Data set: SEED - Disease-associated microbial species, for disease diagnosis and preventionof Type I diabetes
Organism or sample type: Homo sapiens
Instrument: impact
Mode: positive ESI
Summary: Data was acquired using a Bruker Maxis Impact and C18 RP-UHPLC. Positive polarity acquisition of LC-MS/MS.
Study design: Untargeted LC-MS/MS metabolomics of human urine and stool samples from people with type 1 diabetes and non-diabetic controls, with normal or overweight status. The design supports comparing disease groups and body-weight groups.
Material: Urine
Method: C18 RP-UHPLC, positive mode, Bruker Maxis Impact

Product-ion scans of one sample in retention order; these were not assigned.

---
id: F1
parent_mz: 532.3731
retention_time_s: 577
MZ: [90.9791, 132.1074, 135.1193, 226.9611, 261.1498, 275.1674, 529.3838, 530.3906, 530.4421, 530.5028, 532.3734]
rel: [6, 9, 5, 4, 13, 12, 10, 7, 10, 14, 100]

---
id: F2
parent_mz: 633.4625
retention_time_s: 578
MZ: [90.9794, 158.9682, 164.9319, 211.0994, 212.1000, 219.0684, 226.9567, 233.0819, 427.3329, 445.3542, 446.3620, 463.3615, 548.4605, 630.4420, 630.4953, 631.3659, 631.4488, 633.4621]
rel: [3, 16, 2, 22, 5, 2, 25, 3, 3, 6, 2, 4, 2, 6, 8, 2, 15, 100]

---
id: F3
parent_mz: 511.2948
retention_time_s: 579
MZ: [142.9411, 160.9517, 469.3713, 490.4545, 508.4598, 509.3514, 509.4213]
rel: [100, 9, 6, 5, 18, 5, 11]

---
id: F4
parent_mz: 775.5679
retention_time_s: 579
MZ: [117.0934, 157.1038, 175.1355, 186.1292, 331.2166, 337.1096, 389.2610, 447.3023, 448.3057, 505.3485, 563.3848, 564.3945, 621.4321, 677.4597, 679.4811, 737.5171, 738.5218, 771.5355, 772.0361, 772.5421, 773.0432, 773.5597]
rel: [39, 12, 21, 17, 13, 15, 42, 38, 17, 21, 31, 13, 28, 13, 30, 21, 13, 36, 100, 73, 50, 38]

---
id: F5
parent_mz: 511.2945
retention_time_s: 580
MZ: [142.9415, 144.9394, 160.9523, 490.4600, 508.3918, 508.4619, 509.3737, 509.4210, 509.4629]
rel: [100, 5, 7, 7, 4, 17, 5, 12, 14]

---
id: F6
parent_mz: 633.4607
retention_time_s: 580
MZ: [90.9802, 158.9669, 211.0993, 212.1052, 226.9559, 445.3552, 446.3563, 463.3653, 464.3579, 630.4414, 630.4899, 631.4493, 633.4617]
rel: [2, 10, 27, 3, 18, 7, 2, 3, 1, 5, 6, 12, 100]

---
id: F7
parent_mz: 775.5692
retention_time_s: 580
MZ: [115.0768, 117.0937, 175.1370, 186.1273, 331.2115, 337.1112, 389.2581, 390.2654, 447.3063, 448.3063, 505.3453, 563.3856, 621.4317, 679.4773, 725.5093, 725.8491, 726.5169, 771.5290, 772.0370, 772.5395, 773.0396, 773.5460]
rel: [6, 10, 9, 6, 6, 6, 10, 10, 16, 9, 11, 16, 9, 15, 7, 6, 7, 24, 100, 75, 30, 22]

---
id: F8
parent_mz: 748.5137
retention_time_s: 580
MZ: [725.5157, 725.7360, 725.8502, 726.1835, 726.5175, 726.8525, 727.1973, 744.8651, 745.1971, 745.5358, 745.8645, 746.2022, 746.5406, 748.5226]
rel: [96, 4, 100, 59, 36, 19, 5, 36, 38, 33, 16, 5, 8, 7]

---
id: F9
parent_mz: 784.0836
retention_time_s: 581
MZ: [117.0920, 164.9236, 175.1367, 226.9553, 232.9134, 331.2121, 337.1130, 389.2588, 447.2989, 505.3447, 563.3907, 621.4354, 679.4767, 725.5124, 725.8484, 726.1855, 737.5228, 781.5377, 781.5866, 781.6398, 782.5483, 782.5831]
rel: [41, 42, 31, 26, 57, 27, 32, 45, 40, 40, 54, 40, 31, 43, 55, 45, 37, 38, 44, 27, 100, 97]

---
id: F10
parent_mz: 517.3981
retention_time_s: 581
MZ: [233.1196, 234.1229, 235.1362, 514.4337, 515.3798, 517.3949]
rel: [100, 12, 11, 4, 6, 40]

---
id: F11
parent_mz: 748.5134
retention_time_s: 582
MZ: [725.5162, 725.8511, 726.1064, 726.1835, 726.5193, 726.8529, 727.1929, 744.8631, 745.1982, 745.4499, 745.5322, 745.8669, 746.1978, 746.5226]
rel: [87, 100, 4, 74, 34, 12, 5, 34, 47, 5, 52, 16, 10, 9]

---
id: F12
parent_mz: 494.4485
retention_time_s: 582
MZ: [90.9793, 158.9670, 187.0391, 226.9555, 400.8465, 476.4341, 477.4397, 478.4519, 491.3882, 491.4433, 492.3813, 492.4387, 494.4472]
rel: [11, 18, 5, 14, 5, 62, 26, 5, 15, 8, 5, 9, 100]

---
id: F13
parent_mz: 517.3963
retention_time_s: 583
MZ: [158.9686, 233.1197, 234.1243, 235.1347, 251.1299, 514.4413, 515.3779, 517.3971]
rel: [4, 100, 15, 19, 5, 5, 5, 33]

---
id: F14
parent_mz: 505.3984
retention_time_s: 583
MZ: [184.8921, 488.4377, 489.4429, 490.4458, 491.4505, 502.3952, 502.5038, 503.3126, 503.3738, 503.4439, 505.3976]
rel: [2, 13, 4, 2, 1, 3, 2, 1, 5, 3, 100]

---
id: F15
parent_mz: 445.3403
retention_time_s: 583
MZ: [333.1182, 442.4504, 443.3442, 443.4552, 445.3390]
rel: [4, 38, 100, 17, 21]

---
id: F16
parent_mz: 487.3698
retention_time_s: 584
MZ: [100.1155, 158.9672, 484.4674, 485.3535, 487.3712]
rel: [4, 5, 6, 8, 100]

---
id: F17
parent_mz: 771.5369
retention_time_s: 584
MZ: [158.9662, 226.9561, 414.3098, 679.4716, 725.5182, 725.8470, 726.1843, 726.5264, 745.2106, 745.5283, 745.8621, 749.0399, 749.5409, 768.5142, 768.5722, 768.6268, 768.8693, 769.2067, 769.4468, 769.5435, 769.9503, 771.5356]
rel: [2, 9, 7, 2, 6, 7, 5, 2, 2, 3, 3, 2, 2, 2, 2, 2, 4, 3, 2, 8, 2, 100]

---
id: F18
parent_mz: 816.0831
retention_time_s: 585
MZ: [175.1335, 186.1263, 331.2188, 389.2592, 447.3083, 505.3515, 621.4356, 786.5560, 812.5556, 813.6091, 814.5757, 816.0826]
rel: [1, 1, 1, 1, 1, 1, 1, 1, 1, 1, 2, 100]

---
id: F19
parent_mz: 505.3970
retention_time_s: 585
MZ: [184.8938, 252.8782, 486.4196, 488.4374, 489.4306, 490.4443, 502.3836, 503.2988, 503.3788, 503.4232, 503.4605, 505.3975]
rel: [2, 3, 2, 13, 3, 2, 2, 1, 5, 3, 2, 100]

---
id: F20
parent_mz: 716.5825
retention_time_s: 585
MZ: [164.9235, 232.9138, 252.2743, 264.2747, 265.2782, 272.2627, 282.2869, 409.2781, 438.2952, 447.3018, 467.3165, 496.3415, 506.5062, 518.5052, 519.5059, 520.5226, 525.3619, 536.5164, 537.5182, 698.5696, 713.4852, 714.4960]
rel: [19, 15, 23, 100, 21, 7, 11, 11, 12, 10, 11, 10, 9, 27, 10, 9, 7, 24, 7, 8, 9, 8]

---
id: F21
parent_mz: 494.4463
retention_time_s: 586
MZ: [90.9798, 158.9690, 187.0393, 226.9580, 476.4352, 477.4414, 478.4601, 491.3649, 491.4361, 492.4001, 494.4473]
rel: [7, 14, 6, 11, 100, 39, 4, 5, 6, 8, 91]

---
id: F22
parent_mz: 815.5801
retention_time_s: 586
MZ: [117.0936, 175.1374, 215.1493, 337.1119, 389.2578, 447.3003, 505.3494, 563.3850, 621.4306, 679.4764, 813.6093, 815.5807]
rel: [1, 1, 1, 1, 1, 1, 1, 1, 1, 1, 1, 100]

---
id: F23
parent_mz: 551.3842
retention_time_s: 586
MZ: [142.9415, 160.9559, 265.1465, 548.4128, 548.4645, 549.4240, 549.4914, 551.3845]
rel: [84, 5, 11, 6, 5, 13, 5, 100]

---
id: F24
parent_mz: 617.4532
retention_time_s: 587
MZ: [142.9418, 164.9245, 216.9269, 248.9199, 289.9454, 331.1606, 331.9604, 333.1755, 334.1755, 393.9848, 456.0003, 475.9999, 478.0018, 540.0154, 558.0276, 614.4360, 614.4676, 614.7440, 615.1017, 615.4366, 615.9379, 617.4529]
rel: [2, 12, 2, 2, 2, 4, 2, 26, 4, 4, 3, 4, 7, 20, 9, 3, 3, 3, 3, 23, 3, 100]

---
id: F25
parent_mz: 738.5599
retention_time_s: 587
MZ: [117.0930, 380.2553, 409.2757, 438.2944, 443.3442, 447.3057, 454.3069, 458.2709, 467.3185, 604.5409, 679.4779, 734.5493, 734.8389, 735.1859, 735.4537, 735.5265, 735.8528, 736.0270, 736.5450, 736.9906, 737.0249, 738.5674]
rel: [1, 1, 1, 1, 2, 1, 4, 1, 2, 1, 1, 1, 2, 4, 1, 12, 2, 4, 7, 1, 1, 100]

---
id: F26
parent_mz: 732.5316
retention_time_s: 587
MZ: [164.9230, 175.1400, 226.9562, 233.1759, 357.2816, 434.2654, 443.3451, 444.3444, 454.3029, 455.3062, 552.5627, 663.4771, 728.5202, 729.0150, 729.5221, 730.0059, 730.5198, 730.8414, 732.5338]
rel: [2, 2, 2, 2, 3, 2, 4, 2, 6, 3, 2, 4, 2, 6, 9, 2, 6, 2, 100]

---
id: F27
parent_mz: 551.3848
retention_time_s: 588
MZ: [142.9415, 160.9531, 511.2920, 548.4141, 548.4745, 549.4263, 549.4935, 551.3846]
rel: [40, 2, 2, 2, 4, 7, 3, 100]

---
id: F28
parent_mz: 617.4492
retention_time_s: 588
MZ: [164.9245, 289.9471, 331.1589, 333.1742, 334.1815, 335.2295, 393.9765, 413.9861, 415.9852, 455.9927, 457.9978, 476.0081, 478.0033, 540.0188, 558.0302, 614.4614, 614.5133, 615.4378, 615.5340, 615.5896, 615.9362, 617.4528]
rel: [7, 2, 6, 15, 3, 2, 3, 4, 2, 3, 2, 4, 5, 16, 6, 2, 3, 24, 2, 2, 3, 100]

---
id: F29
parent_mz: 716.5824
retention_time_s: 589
MZ: [164.9241, 232.9141, 252.2746, 264.2747, 265.2774, 282.2837, 380.2550, 389.2599, 409.2780, 414.3067, 438.2962, 447.3006, 467.3178, 496.3401, 506.5042, 518.5073, 519.5124, 525.3620, 536.5178, 537.5181, 713.4915, 714.5079]
rel: [43, 28, 21, 100, 19, 11, 12, 10, 14, 10, 18, 12, 16, 18, 10, 19, 12, 12, 17, 11, 13, 10]

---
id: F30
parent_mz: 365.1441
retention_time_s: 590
MZ: [90.9798, 105.0382, 158.9674, 184.8946, 226.9578, 243.1047, 363.3781, 365.1449]
rel: [18, 3, 13, 4, 8, 5, 6, 100]
